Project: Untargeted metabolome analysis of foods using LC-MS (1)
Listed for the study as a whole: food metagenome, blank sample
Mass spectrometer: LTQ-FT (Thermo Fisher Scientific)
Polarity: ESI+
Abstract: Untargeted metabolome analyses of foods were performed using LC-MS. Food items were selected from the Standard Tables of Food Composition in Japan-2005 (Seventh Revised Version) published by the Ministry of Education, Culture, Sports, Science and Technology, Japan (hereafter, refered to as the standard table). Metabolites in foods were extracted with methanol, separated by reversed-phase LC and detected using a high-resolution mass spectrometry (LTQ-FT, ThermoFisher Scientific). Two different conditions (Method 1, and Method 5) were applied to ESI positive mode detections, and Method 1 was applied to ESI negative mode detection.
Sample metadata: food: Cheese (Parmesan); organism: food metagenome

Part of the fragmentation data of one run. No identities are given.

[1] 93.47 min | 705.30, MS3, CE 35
++++, over 70%	291.307; 335.161; 265.143; 661.292
+++, 30 to 70%	403.146; 617.147; 253.328; 353.303; 299.136; 579.203

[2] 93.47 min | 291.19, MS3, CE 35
++++, over 70%	247.311
+++, 30 to 70%	147.104
++, 10 to 30%	149.262
+, up to 10%	164.965

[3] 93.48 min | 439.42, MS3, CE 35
++++, over 70%	154.996; 211.087
+++, 30 to 70%	183.058
++, 10 to 30%	239.111; 137.006; 193.041; 126.998
+, up to 10%	129.005; 313.265; 220.915

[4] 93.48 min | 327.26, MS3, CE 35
++++, over 70%	155.037
+++, 30 to 70%	99.003
++, 10 to 30%	137.036
+, up to 10%	94.995; 127.065; 97.204

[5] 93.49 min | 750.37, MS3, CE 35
++++, over 70%	292.418
+++, 30 to 70%	732.054; 336.241; 291.231
++, 10 to 30%	706.303; 265.284; 624.035; 705.374; 274.366; 623.381

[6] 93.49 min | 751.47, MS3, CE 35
++++, over 70%	625.322; 644.781; 308.779; 273.284
+++, 30 to 70%	336.778; 645.462; 388.005; 248.150; 529.559; 292.485

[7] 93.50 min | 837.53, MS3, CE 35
++++, over 70%	818.711
+++, 30 to 70%	731.370; 353.263; 279.404
++, 10 to 30%	308.958; 749.134

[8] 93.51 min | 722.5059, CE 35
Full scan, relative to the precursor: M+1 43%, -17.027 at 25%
++++, over 70%	705.363
+++, 30 to 70%	706.407
+, up to 10%	291.242; 661.378; 335.106; 579.257; 617.229

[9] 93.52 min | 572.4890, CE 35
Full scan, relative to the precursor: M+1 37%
++++, over 70%	439.406
+++, 30 to 70%	327.288; 440.486; 383.369
++, 10 to 30%	299.209; 355.343; 328.286; 411.426; 384.414
+, up to 10%	300.364

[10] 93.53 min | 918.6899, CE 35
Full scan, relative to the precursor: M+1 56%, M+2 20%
++++, over 70%	900.629
+++, 30 to 70%	576.487
++, 10 to 30%	605.835
+, up to 10%	623.218; 631.642; 849.053; 858.977; 802.741; 704.676; 449.696

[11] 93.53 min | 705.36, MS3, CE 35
++++, over 70%	291.176; 617.413; 661.489
+++, 30 to 70%	334.971; 247.217; 235.041; 511.185; 579.463
++, 10 to 30%	221.023; 469.080

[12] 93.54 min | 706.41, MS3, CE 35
++++, over 70%	335.258; 291.276
+++, 30 to 70%	661.404; 617.365; 309.035; 529.227; 618.181; 579.328
++, 10 to 30%	235.036; 255.296

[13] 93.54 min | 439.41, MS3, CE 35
++++, over 70%	211.063
+++, 30 to 70%	155.015; 239.188
++, 10 to 30%	136.891; 182.927
+, up to 10%	126.968; 193.081; 151.131; 267.318; 213.086

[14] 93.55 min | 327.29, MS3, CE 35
++++, over 70%	155.092
+++, 30 to 70%	99.024
++, 10 to 30%	154.474; 95.070; 137.067; 228.540; 137.960
+, up to 10%	114.685; 182.972; 172.965

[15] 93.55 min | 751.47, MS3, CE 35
++++, over 70%	625.156; 486.279; 662.553
+++, 30 to 70%	645.346; 306.201; 320.416; 733.170; 663.387; 707.570; 375.403

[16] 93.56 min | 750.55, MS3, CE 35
++++, over 70%	706.506
+++, 30 to 70%	292.161; 423.987; 662.472; 732.381; 624.709
++, 10 to 30%	688.405; 643.832; 247.315; 264.931

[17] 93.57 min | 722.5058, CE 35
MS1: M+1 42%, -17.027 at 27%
++++, over 70%	705.378
+++, 30 to 70%	706.402
+, up to 10%	291.163; 661.364; 617.363; 579.142; 335.181

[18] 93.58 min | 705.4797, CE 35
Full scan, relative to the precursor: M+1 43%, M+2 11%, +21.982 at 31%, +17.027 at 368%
++++, over 70%	291.247
+++, 30 to 70%	617.370; 661.434; 335.133; 309.123
++, 10 to 30%	279.185; 579.291; 469.261; 247.178; 265.123

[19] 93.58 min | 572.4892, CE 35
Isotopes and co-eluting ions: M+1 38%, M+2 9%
++++, over 70%	439.447
+++, 30 to 70%	327.279
++, 10 to 30%	383.355; 299.252; 440.507; 411.411; 355.344
+, up to 10%	328.403; 356.413

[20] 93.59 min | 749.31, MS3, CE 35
++++, over 70%	335.209; 705.343; 247.268
+++, 30 to 70%	291.145; 661.053; 353.034; 623.124; 309.312; 441.048
++, 10 to 30%	485.457

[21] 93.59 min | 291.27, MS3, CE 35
++++, over 70%	247.108
+++, 30 to 70%	146.967
++, 10 to 30%	240.267
+, up to 10%	148.902; 135.001; 229.236

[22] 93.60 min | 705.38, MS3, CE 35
++++, over 70%	291.234
+++, 30 to 70%	617.388; 661.272
++, 10 to 30%	308.991; 579.005; 335.147; 469.486; 687.302; 323.213; 379.324

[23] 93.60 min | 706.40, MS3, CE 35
++++, over 70%	291.212
+++, 30 to 70%	661.416; 335.160
++, 10 to 30%	617.336; 579.202; 265.085; 221.119; 309.178; 687.193; 299.188

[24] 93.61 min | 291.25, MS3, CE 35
++++, over 70%	247.273
++, 10 to 30%	147.060; 165.107
+, up to 10%	158.813; 118.806; 278.317

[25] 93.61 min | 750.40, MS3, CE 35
++++, over 70%	662.406
+++, 30 to 70%	706.691; 311.396; 574.705; 442.425; 388.398; 299.048; 732.462; 317.184; 486.342

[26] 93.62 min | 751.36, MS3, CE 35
++++, over 70%	514.359
+++, 30 to 70%	247.436; 706.536; 662.434; 663.620; 208.465; 426.604; 290.753; 292.342
++, 10 to 30%	336.024

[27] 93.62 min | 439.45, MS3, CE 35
++++, over 70%	211.012; 154.943
+++, 30 to 70%	183.216
++, 10 to 30%	239.102
+, up to 10%	156.866; 193.298

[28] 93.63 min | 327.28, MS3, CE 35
++++, over 70%	155.061
++, 10 to 30%	98.943; 137.079
+, up to 10%	109.066; 94.939; 172.996

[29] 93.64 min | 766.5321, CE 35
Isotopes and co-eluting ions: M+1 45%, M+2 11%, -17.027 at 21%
++++, over 70%	749.406
+, up to 10%	291.236; 335.129; 623.375; 264.977; 309.263

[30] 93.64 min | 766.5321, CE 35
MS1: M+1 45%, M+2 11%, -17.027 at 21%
++++, over 70%	749.378
+++, 30 to 70%	750.436
+, up to 10%	291.225; 335.226; 705.343; 661.342; 353.103

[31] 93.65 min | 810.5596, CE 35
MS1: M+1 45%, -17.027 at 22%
++++, over 70%	793.430
+, up to 10%	667.214; 291.289; 335.176; 705.382; 749.441; 353.209

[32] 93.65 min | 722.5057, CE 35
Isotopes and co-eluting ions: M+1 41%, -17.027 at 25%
++++, over 70%	705.345
+++, 30 to 70%	706.349
+, up to 10%	291.254; 335.265; 661.468; 617.349; 579.301

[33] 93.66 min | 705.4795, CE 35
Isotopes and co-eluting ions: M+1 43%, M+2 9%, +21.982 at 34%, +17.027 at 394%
++++, over 70%	291.234
+++, 30 to 70%	334.970; 661.444; 247.125; 579.359
++, 10 to 30%	485.330; 573.522; 617.456; 441.072; 616.589

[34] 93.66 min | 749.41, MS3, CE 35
++++, over 70%	705.355
+++, 30 to 70%	291.339; 335.152; 234.996; 309.209; 441.140; 661.407
++, 10 to 30%	261.299; 623.379; 485.462

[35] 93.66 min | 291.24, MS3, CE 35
++++, over 70%	247.309
++, 10 to 30%	165.004; 193.088
+, up to 10%	146.927; 162.854; 191.133; 149.046

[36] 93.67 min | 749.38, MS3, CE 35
++++, over 70%	291.247; 441.112
+++, 30 to 70%	353.080; 335.210; 705.555; 623.057; 661.645; 299.202; 387.254
++, 10 to 30%	397.410

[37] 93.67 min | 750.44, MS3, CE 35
++++, over 70%	335.041
+++, 30 to 70%	299.135; 291.154; 706.402; 705.582; 574.359; 292.249; 343.179; 247.275; 378.628

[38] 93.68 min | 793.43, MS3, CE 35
++++, over 70%	749.338
+++, 30 to 70%	299.117; 291.456; 705.505; 557.404; 601.422; 323.169
++, 10 to 30%	352.893; 485.239; 377.296

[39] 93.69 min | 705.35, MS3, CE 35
++++, over 70%	291.239
+++, 30 to 70%	661.417; 579.212; 616.957
++, 10 to 30%	309.359; 265.162; 235.108; 335.158; 343.279; 299.263

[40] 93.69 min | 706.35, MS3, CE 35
++++, over 70%	291.264; 579.443; 335.086
+++, 30 to 70%	617.326; 661.298; 309.233
++, 10 to 30%	255.042; 529.338; 317.255; 441.220

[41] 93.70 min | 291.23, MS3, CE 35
++++, over 70%	147.087
+++, 30 to 70%	247.334
++, 10 to 30%	205.034

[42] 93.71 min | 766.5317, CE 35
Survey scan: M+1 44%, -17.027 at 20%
++++, over 70%	749.290
+, up to 10%	291.234; 705.456; 335.173

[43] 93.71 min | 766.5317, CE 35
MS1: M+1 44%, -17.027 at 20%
++++, over 70%	749.350
+++, 30 to 70%	750.361
+, up to 10%	291.192; 335.165; 661.363; 705.421

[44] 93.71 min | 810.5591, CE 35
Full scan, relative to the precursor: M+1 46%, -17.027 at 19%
++++, over 70%	793.377
+, up to 10%	291.228; 667.374; 749.297; 705.325; 397.199; 309.183; 335.093

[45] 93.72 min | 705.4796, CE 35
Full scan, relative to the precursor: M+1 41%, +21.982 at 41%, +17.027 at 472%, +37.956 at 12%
++++, over 70%	291.293; 335.219
+++, 30 to 70%	661.485; 617.446; 579.273; 247.195; 573.426
++, 10 to 30%	317.283; 687.151; 441.116

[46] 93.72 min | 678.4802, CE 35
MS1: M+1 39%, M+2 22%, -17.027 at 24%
++++, over 70%	661.360
+, up to 10%	291.297; 335.185; 535.288; 617.448; 573.383

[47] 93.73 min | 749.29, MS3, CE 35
++++, over 70%	705.516; 661.247
+++, 30 to 70%	335.186; 343.103; 317.282; 291.258; 425.069; 235.270; 422.564; 704.822

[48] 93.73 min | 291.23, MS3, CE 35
++++, over 70%	247.189
+++, 30 to 70%	165.063
++, 10 to 30%	163.211; 147.070
+, up to 10%	127.073; 206.915; 236.054

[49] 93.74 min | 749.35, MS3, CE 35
++++, over 70%	705.304
+++, 30 to 70%	265.106; 335.081; 661.396; 317.374; 623.364
++, 10 to 30%	299.165; 289.329; 291.333; 720.196

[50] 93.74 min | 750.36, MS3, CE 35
++++, over 70%	291.289
+++, 30 to 70%	335.081; 705.418
++, 10 to 30%	623.409; 309.230; 299.196; 255.052; 661.348; 247.300; 485.503

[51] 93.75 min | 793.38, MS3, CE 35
++++, over 70%	291.305; 441.142
+++, 30 to 70%	387.406; 775.180; 243.118; 705.205; 573.554; 617.763; 309.445
++, 10 to 30%	235.412

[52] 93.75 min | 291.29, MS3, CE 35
++++, over 70%	147.043
+++, 30 to 70%	247.404; 165.211
++, 10 to 30%	121.160; 84.559; 225.836

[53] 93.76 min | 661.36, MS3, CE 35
++++, over 70%	291.204; 617.227
+++, 30 to 70%	573.331; 335.156
++, 10 to 30%	535.091; 299.233; 643.330; 261.410; 308.999; 326.348

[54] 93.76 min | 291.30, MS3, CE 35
++++, over 70%	247.087
+++, 30 to 70%	147.084
++, 10 to 30%	148.912; 203.247; 163.261; 156.018

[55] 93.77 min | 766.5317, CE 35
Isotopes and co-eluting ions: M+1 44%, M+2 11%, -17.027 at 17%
++++, over 70%	749.380
+++, 30 to 70%	750.344
+, up to 10%	291.282; 335.068; 705.383; 661.276; 706.362

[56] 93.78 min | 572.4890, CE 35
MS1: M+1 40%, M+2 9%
++++, over 70%	439.477
+++, 30 to 70%	327.253; 383.410
++, 10 to 30%	411.472; 299.236; 355.326

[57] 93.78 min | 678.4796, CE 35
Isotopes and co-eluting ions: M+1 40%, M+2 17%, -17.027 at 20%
++++, over 70%	661.304
+, up to 10%	291.260; 535.245; 335.107; 573.372

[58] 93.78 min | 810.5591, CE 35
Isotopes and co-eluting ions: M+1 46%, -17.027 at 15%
++++, over 70%	793.365
+, up to 10%	291.282; 749.298; 353.180; 335.155; 705.419; 397.200

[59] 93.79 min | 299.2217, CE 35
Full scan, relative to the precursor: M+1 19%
++++, over 70%	155.047
++, 10 to 30%	94.893
+, up to 10%	136.957; 281.328; 263.224

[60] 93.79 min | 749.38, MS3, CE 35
++++, over 70%	291.298; 705.348
+++, 30 to 70%	661.543; 334.999; 221.047; 623.371
++, 10 to 30%	601.247; 299.262; 308.942; 265.367

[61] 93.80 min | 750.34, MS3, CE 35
++++, over 70%	291.215
+++, 30 to 70%	661.419; 623.112; 352.983; 335.008
++, 10 to 30%	397.342; 705.377; 515.480; 299.483; 279.028

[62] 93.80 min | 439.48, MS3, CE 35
++++, over 70%	154.933; 211.088
++, 10 to 30%	238.840; 183.133; 137.057
+, up to 10%	165.136; 172.615; 221.494; 140.647; 179.382

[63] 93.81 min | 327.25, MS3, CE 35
++++, over 70%	155.014
++, 10 to 30%	98.960; 95.006; 137.080
+, up to 10%	109.061; 127.082

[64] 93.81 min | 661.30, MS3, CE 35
++++, over 70%	291.192; 335.370; 535.316
+++, 30 to 70%	617.409; 573.220; 447.081; 247.294; 279.069; 220.887; 353.119

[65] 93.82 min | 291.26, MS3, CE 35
++++, over 70%	247.156
+++, 30 to 70%	165.037; 119.141
++, 10 to 30%	147.090; 84.789
+, up to 10%	90.957

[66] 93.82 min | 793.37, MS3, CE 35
++++, over 70%	775.122
+++, 30 to 70%	441.287; 667.534; 317.588; 335.061
++, 10 to 30%	291.415; 705.459; 557.372; 568.801; 535.669

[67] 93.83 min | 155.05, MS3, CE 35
++++, over 70%	70.611; 95.066; 124.848
+++, 30 to 70%	136.786; 137.409
++, 10 to 30%	81.134

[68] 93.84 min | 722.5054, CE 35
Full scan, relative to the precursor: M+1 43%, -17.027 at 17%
++++, over 70%	705.343
+, up to 10%	291.244; 335.196; 579.326; 661.346; 617.360

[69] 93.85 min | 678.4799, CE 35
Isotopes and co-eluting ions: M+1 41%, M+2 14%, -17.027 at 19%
++++, over 70%	661.312
+, up to 10%	535.316; 617.405; 291.188; 335.136

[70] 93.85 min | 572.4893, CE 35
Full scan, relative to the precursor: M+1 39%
++++, over 70%	439.481
+++, 30 to 70%	327.261
++, 10 to 30%	383.429; 299.347; 411.367; 355.365

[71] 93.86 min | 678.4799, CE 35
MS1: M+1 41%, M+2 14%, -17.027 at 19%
++++, over 70%	661.366
+++, 30 to 70%	662.350
+, up to 10%	291.316; 335.102; 617.256; 535.404; 573.307

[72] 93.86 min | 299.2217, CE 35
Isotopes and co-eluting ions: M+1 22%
++++, over 70%	154.941
++, 10 to 30%	94.904
+, up to 10%	281.226; 137.004; 280.169; 126.944; 263.221

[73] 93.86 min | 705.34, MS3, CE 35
++++, over 70%	291.290
+++, 30 to 70%	335.125; 617.430; 661.328
++, 10 to 30%	579.198; 317.284; 235.189; 247.170; 687.552; 573.210

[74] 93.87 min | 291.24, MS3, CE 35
++++, over 70%	247.343
+++, 30 to 70%	146.989; 164.969; 163.149
++, 10 to 30%	126.939; 205.250

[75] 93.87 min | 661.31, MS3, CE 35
++++, over 70%	291.205
+++, 30 to 70%	335.109; 643.220; 573.370; 617.554; 247.161; 535.182
++, 10 to 30%	317.495; 353.253; 425.394

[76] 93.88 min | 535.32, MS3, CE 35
++++, over 70%	403.451
+++, 30 to 70%	491.225; 208.747; 353.065; 253.238; 385.304
++, 10 to 30%	277.262; 163.084

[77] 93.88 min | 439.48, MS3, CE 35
++++, over 70%	155.047
+++, 30 to 70%	211.116; 182.818
++, 10 to 30%	210.184; 165.169
+, up to 10%	161.029; 295.275; 239.087; 193.313; 129.413

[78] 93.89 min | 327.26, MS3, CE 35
++++, over 70%	155.003
++, 10 to 30%	98.967
+, up to 10%	172.701; 173.327

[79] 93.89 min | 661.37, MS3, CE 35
++++, over 70%	291.214
+++, 30 to 70%	573.398; 617.299
++, 10 to 30%	335.221; 535.383; 264.990; 441.385; 247.063; 308.977; 221.001

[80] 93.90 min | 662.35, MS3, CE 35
++++, over 70%	291.219
+++, 30 to 70%	617.386; 335.013; 618.416; 292.372; 255.207
++, 10 to 30%	247.126; 343.097; 309.161; 297.239

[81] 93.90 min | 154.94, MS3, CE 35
++++, over 70%	94.946
++, 10 to 30%	70.987

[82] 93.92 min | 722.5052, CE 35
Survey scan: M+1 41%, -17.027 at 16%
++++, over 70%	705.308
+, up to 10%	291.285; 335.105; 617.251; 661.384

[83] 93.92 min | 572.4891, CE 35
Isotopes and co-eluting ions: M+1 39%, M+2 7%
++++, over 70%	439.416
+++, 30 to 70%	327.321
++, 10 to 30%	383.352; 299.279; 411.437; 355.342

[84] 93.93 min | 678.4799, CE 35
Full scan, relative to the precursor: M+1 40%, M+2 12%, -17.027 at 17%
++++, over 70%	661.342
+++, 30 to 70%	662.408
+, up to 10%	291.329; 335.217; 617.334; 535.300

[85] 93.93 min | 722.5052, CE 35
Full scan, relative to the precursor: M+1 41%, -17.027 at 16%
++++, over 70%	706.352
++, 10 to 30%	707.459
+, up to 10%	705.725; 662.353; 336.121; 291.262

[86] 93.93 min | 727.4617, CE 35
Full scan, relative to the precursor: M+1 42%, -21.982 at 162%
++++, over 70%	641.500
++, 10 to 30%	601.551; 463.353; 642.530
+, up to 10%	602.521; 375.366; 331.324; 669.620; 287.151; 508.465

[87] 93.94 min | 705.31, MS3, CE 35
++++, over 70%	291.194; 661.154
+++, 30 to 70%	579.166; 469.008; 264.931; 299.042; 353.117
++, 10 to 30%	617.212; 343.236; 529.436

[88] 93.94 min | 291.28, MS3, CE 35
++++, over 70%	247.252
+++, 30 to 70%	164.959
+, up to 10%	176.913; 146.898; 149.145; 218.541

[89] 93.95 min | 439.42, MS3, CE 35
++++, over 70%	155.125; 211.084
+++, 30 to 70%	127.034
++, 10 to 30%	231.393; 193.256; 182.977; 136.929; 191.319
+, up to 10%	150.709

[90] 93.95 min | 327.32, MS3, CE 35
++++, over 70%	155.070
++, 10 to 30%	98.884; 136.945
+, up to 10%	94.891; 205.754; 250.008

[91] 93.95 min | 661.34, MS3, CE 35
++++, over 70%	317.121; 617.305; 573.380; 291.246
+++, 30 to 70%	335.201; 535.267; 235.254; 359.246; 423.321; 343.383

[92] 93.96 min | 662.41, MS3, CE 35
++++, over 70%	291.169
+++, 30 to 70%	292.252; 335.173; 536.209; 573.384; 336.175; 354.292
++, 10 to 30%	618.520; 617.398; 317.199

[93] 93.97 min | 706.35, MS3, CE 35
++++, over 70%	292.322; 662.493; 291.189
+++, 30 to 70%	336.054; 335.225; 367.224; 442.094; 580.442
++, 10 to 30%	353.142; 530.237

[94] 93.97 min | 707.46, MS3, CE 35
++++, over 70%	688.388; 335.114; 663.503; 336.009; 618.502
+++, 30 to 70%	292.233; 299.282; 662.463; 580.326; 265.217

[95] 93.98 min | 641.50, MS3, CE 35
++++, over 70%	479.263; 463.434
+++, 30 to 70%	375.112; 464.624; 419.451; 480.314; 331.306; 435.441; 391.113
++, 10 to 30%	359.287

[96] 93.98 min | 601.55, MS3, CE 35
++++, over 70%	557.885

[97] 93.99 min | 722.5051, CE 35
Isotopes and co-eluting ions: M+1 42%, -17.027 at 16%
++++, over 70%	705.308
+, up to 10%	335.158; 661.451; 309.190

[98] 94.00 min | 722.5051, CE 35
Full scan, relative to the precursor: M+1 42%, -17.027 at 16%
++++, over 70%	705.342
+++, 30 to 70%	706.438
+, up to 10%	291.175; 335.078; 617.361; 661.312

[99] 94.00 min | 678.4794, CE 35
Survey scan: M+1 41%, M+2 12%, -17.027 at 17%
++++, over 70%	661.342
+++, 30 to 70%	662.422
+, up to 10%	291.260; 335.130; 617.372; 535.287; 573.370

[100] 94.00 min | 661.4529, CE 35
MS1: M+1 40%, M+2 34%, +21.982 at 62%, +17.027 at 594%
++++, over 70%	291.288
+++, 30 to 70%	617.369; 335.119; 535.362; 573.373
++, 10 to 30%	247.082; 317.327; 235.075; 643.425; 353.314
